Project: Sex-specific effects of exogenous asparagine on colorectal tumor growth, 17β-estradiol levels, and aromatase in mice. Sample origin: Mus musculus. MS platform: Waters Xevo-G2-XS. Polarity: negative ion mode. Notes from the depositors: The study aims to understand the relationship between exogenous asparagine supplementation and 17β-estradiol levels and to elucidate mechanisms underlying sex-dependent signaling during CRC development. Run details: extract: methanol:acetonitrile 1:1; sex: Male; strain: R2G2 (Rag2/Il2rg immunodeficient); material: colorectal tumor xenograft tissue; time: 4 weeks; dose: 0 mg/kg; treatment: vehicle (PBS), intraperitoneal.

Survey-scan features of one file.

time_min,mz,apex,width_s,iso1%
0.73,351.053,5.0e3,2,-
0.73,789.468,2.5e3,1,-
0.73,162.053,2.1e3,2,-
0.73,1038.777,1.2e3,2,-
0.74,982.606,7.7e3,1,57
0.74,980.596,7.0e3,1,-
0.74,785.524,5.4e3,4,-
0.74,787.541,5.2e3,2,-
0.74,355.318,4.4e3,2,-
0.74,1028.595,4.2e3,2,-
0.74,351.180,2.9e3,2,-
0.74,133.038,2.2e3,3,-
0.74,158.059,2.2e3,4,-
0.74,1027.585,2.2e3,2,-
0.74,133.989,1.8e3,1,-
0.74,1010.746,1.4e3,2,-
0.74,330.112,7.5e3,1,-
0.74,189.032,7.1e3,3,-
0.74,396.003,6.4e3,1,-
0.74,459.321,4.2e3,2,-
0.74,190.016,1.8e3,2,-
0.75,438.141,6.6e3,1,-
0.75,341.266,6.3e3,2,-
0.75,432.288,4.6e3,1,-
0.75,155.105,4.6e3,2,-
0.75,1004.765,3.7e3,3,-
0.75,1006.772,2.4e3,1,-
0.75,317.210,7.2e3,2,-
0.75,248.077,6.9e3,2,-
0.75,149.985,6.3e3,5,-
0.75,246.049,5.8e3,2,-
0.75,285.241,5.5e3,1,-
0.75,233.054,4.5e3,2,-
0.75,703.541,3.8e3,5,-
0.75,411.200,3.7e3,2,-
0.75,672.490,2.7e3,6,-
0.75,183.137,2.5e3,2,-
0.75,968.595,2.4e3,2,-
0.76,229.142,7.1e3,2,-
0.76,653.511,6.6e3,1,-
0.76,215.010,6.6e3,2,-
0.76,251.163,6.5e3,2,-
0.76,323.256,6.4e3,2,-
0.76,259.038,5.9e3,2,-
0.76,263.163,5.4e3,2,-
0.76,506.286,5.3e3,3,-
0.76,877.588,4.4e3,1,-
0.76,829.588,4.2e3,3,-
0.76,383.350,3.4e3,3,-
0.76,296.032,2.9e3,3,-
0.76,966.581,2.3e3,2,-
0.76,291.158,2.2e3,2,-
0.76,507.283,1.8e3,2,-
0.76,673.498,7.7e3,2,-
0.76,192.113,6.8e3,1,-
0.76,783.530,6.4e3,1,-
0.76,652.425,6.2e3,1,-
0.76,167.977,5.3e3,7,-
0.76,247.168,5.0e3,2,-
0.76,201.146,4.9e3,1,-
0.76,292.049,4.5e3,1,-
0.76,216.041,3.7e3,4,-
0.76,235.169,3.2e3,2,-
0.76,337.235,3.2e3,6,-
0.76,353.052,3.0e3,3,-
0.76,124.005,2.3e3,5,-
0.76,181.158,2.1e3,1,-
0.77,245.023,7.0e3,2,-
0.77,519.318,4.6e3,1,-
0.77,177.090,4.2e3,1,-
0.77,185.116,3.7e3,3,-
0.77,361.235,2.0e3,6,-
0.77,852.654,7.4e3,1,55
0.77,826.636,3.1e3,1,-
0.77,351.219,2.9e3,4,-
0.77,842.669,2.8e3,1,-
0.78,726.998,6.3e3,3,31
0.78,723.976,5.4e3,4,-
0.78,710.970,3.3e3,4,-
0.78,699.977,3.0e3,3,70
0.78,698.966,2.8e3,3,-
0.78,701.993,2.4e3,3,-
0.78,738.998,2.2e3,3,-
0.78,737.988,1.7e3,3,-
0.78,646.610,1.6e3,11,-
0.78,339.323,1.6e3,12,-
0.78,955.796,1.4e3,2,-
0.78,330.248,1.2e3,8,-
0.78,310.282,1.2e3,7,-
0.78,727.538,4.3e3,4,-
0.78,752.555,3.1e3,3,47
0.78,257.238,3.0e3,6,-
0.78,536.502,2.7e3,11,-
0.78,784.616,2.6e3,5,56
0.78,714.996,2.1e3,3,-
0.78,1014.796,1.6e3,3,-
0.78,329.121,1.5e3,3,-
0.78,190.946,1.4e3,1,-
0.78,144.960,1.4e3,1,-
0.78,332.267,1.2e3,6,-
0.79,766.534,5.7e3,3,-
0.79,173.116,5.5e3,3,-
0.79,730.567,4.9e3,4,35
0.79,754.569,3.6e3,4,-
0.79,257.235,3.0e3,3,-
0.79,844.602,2.5e3,3,-
0.79,704.553,2.0e3,5,43
0.79,1040.826,1.7e3,3,-
0.79,1012.781,1.6e3,8,-
0.79,164.033,1.4e3,3,-
0.79,1037.780,9.9e2,10,-
0.79,830.587,7.8e3,4,45
0.79,234.075,6.6e3,3,14
0.79,818.585,4.8e3,3,-
0.79,792.569,3.3e3,5,-
0.79,782.599,2.9e3,4,-
0.79,846.608,2.6e3,4,-
0.79,859.682,2.4e3,5,-
0.79,822.553,2.3e3,3,-
0.79,848.590,1.6e3,3,-
0.79,1038.809,1.6e3,1,77
0.79,76.969,1.2e3,7,-
0.79,1036.790,1.2e3,3,-
0.79,875.704,1.1e3,5,-
0.79,1066.844,9.3e2,2,-
0.79,302.216,9.0e2,7,-
0.80,832.602,7.2e3,4,47
0.80,764.568,2.5e3,4,43
0.80,816.572,2.1e3,5,-
0.80,834.621,1.7e3,5,-
0.80,370.183,1.4e3,3,-
0.80,861.700,1.4e3,5,-
0.80,321.204,1.4e3,4,-
0.80,929.779,1.2e3,2,-
0.80,811.632,1.2e3,2,-
0.80,1042.834,1.0e3,6,-
0.80,946.770,9.5e2,6,-
0.80,945.769,9.3e2,2,-
0.80,538.519,9.3e2,5,-
0.81,927.759,1.4e3,7,-
0.81,901.743,1.1e3,6,71
0.81,557.451,1.0e3,6,-
0.81,226.185,1.0e3,3,-
0.81,988.770,9.7e2,8,74
0.81,347.218,3.4e3,6,26
0.81,323.218,2.6e3,7,-
0.81,228.204,1.9e3,6,-
0.81,1038.802,1.6e3,4,-
0.81,1015.805,9.7e2,3,-
0.82,214.069,6.8e3,16,-
0.82,125.095,4.4e3,15,-
0.82,206.011,3.7e3,10,-
0.82,492.304,3.3e3,5,28
0.82,349.231,2.5e3,6,-
0.82,169.085,2.1e3,3,-
0.82,648.626,1.7e3,8,-
0.82,154.945,1.4e3,8,-
0.82,1041.820,1.4e3,4,-
0.82,363.246,1.2e3,6,-
0.82,943.790,1.2e3,4,-
0.82,395.386,1.1e3,19,-
0.82,259.242,9.9e2,2,-
0.82,265.143,3.6e3,3,-
0.82,119.015,1.3e3,8,-
0.82,172.956,1.1e3,7,-
0.82,273.131,1.1e3,7,-
0.82,345.163,1.0e3,3,-
0.82,270.215,1.0e3,3,-
0.83,339.198,2.2e3,40,34
0.83,584.516,1.3e3,3,-
0.83,903.762,9.5e2,5,-
0.83,197.037,3.9e3,2,17
0.83,596.523,1.6e3,17,-
0.84,153.047,1.3e3,2,-
0.84,929.776,1.2e3,4,65
0.84,824.655,1.0e3,3,-
0.84,121.970,9.7e2,12,-
0.84,156.010,9.0e2,18,-
0.84,780.561,1.8e3,2,-
0.84,870.665,1.1e3,7,-
0.85,582.507,3.9e3,23,-
0.85,692.616,2.5e3,22,-
0.85,826.672,9.2e2,15,-
0.85,158.059,6.8e3,49,-
0.85,169.121,2.0e3,7,-
0.85,159.063,1.7e3,4,-
0.85,708.646,1.7e3,17,-
0.85,867.511,1.7e3,11,-
0.85,204.031,1.1e3,17,-
0.85,316.254,9.6e2,10,-
0.86,171.137,4.9e3,10,-
0.86,823.547,1.9e3,11,-
0.86,205.157,1.7e3,12,-
0.86,135.969,1.0e3,9,-
0.86,231.005,2.2e3,24,-
0.86,822.535,2.1e3,3,-
0.86,695.635,1.6e3,21,-
0.86,339.327,1.5e3,3,-
0.86,139.997,1.3e3,8,-
0.86,693.618,1.3e3,18,-
0.87,490.292,4.3e3,10,29
0.87,345.168,1.1e3,2,-
0.87,173.966,9.3e2,2,-
0.87,225.186,3.1e3,3,-
0.87,887.611,1.7e3,11,-
0.87,845.528,1.5e3,13,-
0.87,285.207,1.2e3,3,-
0.87,790.541,1.1e3,5,-
0.87,229.037,1.1e3,16,-
0.87,253.922,9.1e2,3,-
0.88,818.503,4.5e3,9,-
0.88,583.511,1.6e3,13,-
0.88,694.631,3.3e3,24,-
0.88,584.521,1.7e3,21,-
0.88,696.645,1.6e3,25,-
0.88,666.603,1.1e3,8,-
0.88,786.504,9.1e2,18,60
0.89,794.507,3.0e3,6,-
0.89,666.596,1.1e3,17,-
0.89,229.142,9.3e2,5,-
0.89,249.149,2.4e3,8,-
0.89,229.033,1.0e3,5,-
0.90,890.633,3.1e3,29,-
0.90,798.527,1.8e3,4,-
0.90,464.280,1.8e3,3,-
0.90,780.518,1.4e3,9,-
0.90,860.588,1.0e3,8,-
0.90,791.482,2.1e3,10,-
0.90,208.026,1.3e3,15,-
0.90,280.054,1.1e3,3,-
0.90,824.549,1.0e3,9,60
0.90,188.017,9.4e2,3,-
0.91,800.547,1.4e3,20,-
0.91,245.023,1.2e3,5,-
0.92,778.514,6.4e3,4,-
0.92,234.075,1.0e3,5,-
0.92,243.043,4.5e3,4,-
0.92,185.010,1.9e3,9,-
0.93,770.504,3.6e3,10,-
0.93,891.634,1.3e3,33,53
0.94,777.514,1.6e3,2,-
0.94,730.568,1.5e3,12,-
0.96,80.915,3.6e3,7,-
0.96,78.918,2.6e3,7,-
0.96,270.215,9.2e2,3,-
0.97,289.993,1.1e3,11,-
0.97,389.033,2.5e3,3,-
0.97,724.990,1.7e3,5,-
0.97,887.605,1.2e3,6,-
0.97,711.969,1.1e3,3,-
0.97,731.521,1.0e3,20,-
0.98,243.043,3.7e3,3,-
0.98,490.288,2.2e3,4,-
0.98,764.539,1.4e3,3,-
0.98,245.020,1.2e3,4,-
0.98,140.984,2.5e3,10,-
0.99,277.176,5.5e3,3,-
0.99,792.562,1.2e3,3,-
0.99,169.085,1.6e3,15,-
0.99,297.916,1.2e3,10,-
1.00,317.004,1.5e3,19,-
1.00,295.919,1.2e3,11,-
1.00,806.587,1.2e3,4,-
1.00,777.534,1.2e3,2,-
1.00,124.969,1.0e3,8,-
1.00,193.158,9.4e2,15,-
1.01,750.518,1.8e3,5,-
1.01,968.547,1.4e3,5,-
1.01,743.537,2.0e3,9,-
1.01,844.645,9.9e2,10,-
1.03,221.151,2.9e3,7,-
1.03,203.010,2.8e3,14,-
1.03,121.990,1.1e3,13,-
1.03,583.508,1.1e3,8,-
1.04,277.180,3.1e3,3,-
1.04,197.010,3.1e3,19,-
1.04,777.547,1.3e3,3,-
1.04,751.507,1.2e3,7,-
1.04,285.207,1.2e3,6,-
1.04,221.020,1.1e3,10,-
1.04,241.071,2.0e3,8,-
1.04,157.049,1.2e3,8,-
1.04,843.651,1.0e3,4,-
1.04,126.001,1.0e3,14,-
1.04,727.538,9.9e2,3,-
1.05,285.096,2.6e3,6,18
1.05,737.521,1.7e3,7,-
1.05,764.545,1.6e3,4,-
1.05,927.572,1.2e3,15,-
1.05,282.248,3.3e3,4,-
1.05,628.498,1.4e3,18,36
1.05,953.587,1.3e3,23,-
1.05,673.499,1.2e3,4,-
1.05,777.532,1.0e3,2,-
1.05,763.533,1.0e3,11,-
1.05,843.642,9.9e2,22,-
1.05,228.120,9.6e2,7,-
1.05,237.107,9.2e2,13,-
1.06,412.015,2.7e3,14,-
1.06,150.021,3.1e3,16,-
1.07,389.030,4.4e3,12,-
1.08,198.011,1.0e3,13,-
1.08,790.531,9.3e2,2,-
1.08,106.979,2.4e3,19,-
1.08,968.548,1.5e3,12,-
1.08,490.287,1.3e3,2,-
1.09,215.993,2.3e3,26,-
1.09,413.011,2.1e3,13,-
1.09,166.015,2.0e3,11,-
1.09,673.504,1.2e3,2,-
1.09,942.539,1.2e3,9,-
1.09,426.986,3.3e3,13,-
1.09,239.161,1.7e3,4,-
1.11,375.227,4.7e3,19,-
1.11,221.151,2.8e3,8,20
1.11,887.613,9.2e2,2,-
1.11,171.047,5.2e3,5,-
1.11,764.542,1.8e3,4,-
1.11,726.508,1.7e3,3,65
1.11,401.242,1.4e3,8,-
1.11,446.025,1.1e3,8,-
1.11,431.052,1.0e3,11,-
1.12,430.052,5.9e3,8,16
1.12,98.024,4.0e3,9,-
1.12,627.496,3.0e3,18,-
1.12,464.275,2.9e3,33,-
1.12,168.101,2.0e3,17,-
1.12,751.520,1.1e3,8,-
1.12,285.096,3.4e3,2,-
1.12,724.486,2.0e3,5,-
1.12,339.975,1.4e3,20,-
1.12,966.532,1.2e3,20,61
1.13,628.012,1.5e3,13,-
1.13,145.049,1.4e3,14,-
1.13,449.089,1.3e3,8,-
1.13,227.200,1.2e3,13,-
1.13,756.582,1.0e3,6,-
1.13,806.574,9.2e2,9,-
1.13,284.264,2.0e3,3,-
1.13,763.531,1.3e3,11,-
1.13,765.548,1.0e3,9,-
1.13,172.046,9.0e2,2,-
1.14,282.248,2.3e3,3,-
1.14,284.267,1.8e3,3,-
1.14,265.143,3.3e3,2,-
1.14,797.538,2.3e3,4,-
1.14,115.075,1.8e3,12,-
1.14,234.075,9.8e2,4,-
1.15,821.524,1.8e3,3,-
1.15,729.553,1.2e3,15,-
1.15,762.527,2.0e3,22,-
1.15,752.517,1.1e3,16,-
1.15,751.505,1.0e3,2,-
1.15,717.515,1.0e3,4,-
1.16,187.095,3.0e3,10,-
1.16,737.515,1.9e3,15,-
1.17,245.135,1.0e3,1,-
1.17,397.220,9.9e2,2,-
1.17,856.675,9.6e2,4,-
1.17,887.608,9.1e2,5,-
1.17,736.516,4.0e3,18,-
1.17,728.537,2.1e3,3,-
1.17,173.043,1.1e3,7,-
1.18,750.511,2.2e3,13,-
1.18,701.520,1.5e3,5,-
1.18,702.529,1.3e3,3,-
1.18,506.164,1.9e3,17,34
1.18,802.565,1.4e3,7,-
1.18,766.532,1.3e3,17,-
1.19,221.154,2.3e3,5,-
1.19,723.476,1.9e3,12,-
1.19,719.489,1.5e3,3,-
1.19,397.224,1.2e3,36,-
1.19,260.070,9.8e2,7,-
1.19,282.251,2.3e3,6,-
1.19,821.532,1.7e3,16,-
1.19,673.500,1.3e3,9,-
1.20,185.117,4.3e3,14,-
1.20,583.511,1.0e3,15,-
1.20,190.027,7.7e3,13,-
1.20,419.254,2.2e3,17,-
1.20,756.586,1.1e3,4,-
1.21,714.506,1.2e3,4,-
1.21,754.534,1.1e3,14,57
1.21,970.556,9.4e2,16,-
1.22,298.026,9.5e2,14,-
1.22,144.044,2.9e3,48,-
1.22,284.264,1.6e3,4,-
1.22,233.154,1.4e3,2,-
1.22,373.129,9.5e2,3,-
1.23,191.054,1.5e3,3,-
1.23,878.593,9.6e2,6,-
1.23,265.147,3.7e3,55,-
1.23,437.196,1.6e3,5,-
1.23,758.581,1.0e3,4,-
1.23,830.584,9.9e2,6,-
1.24,357.151,6.5e3,12,18
1.24,278.989,2.5e3,8,-
1.24,291.168,4.9e3,11,11
1.24,127.038,4.8e3,21,-
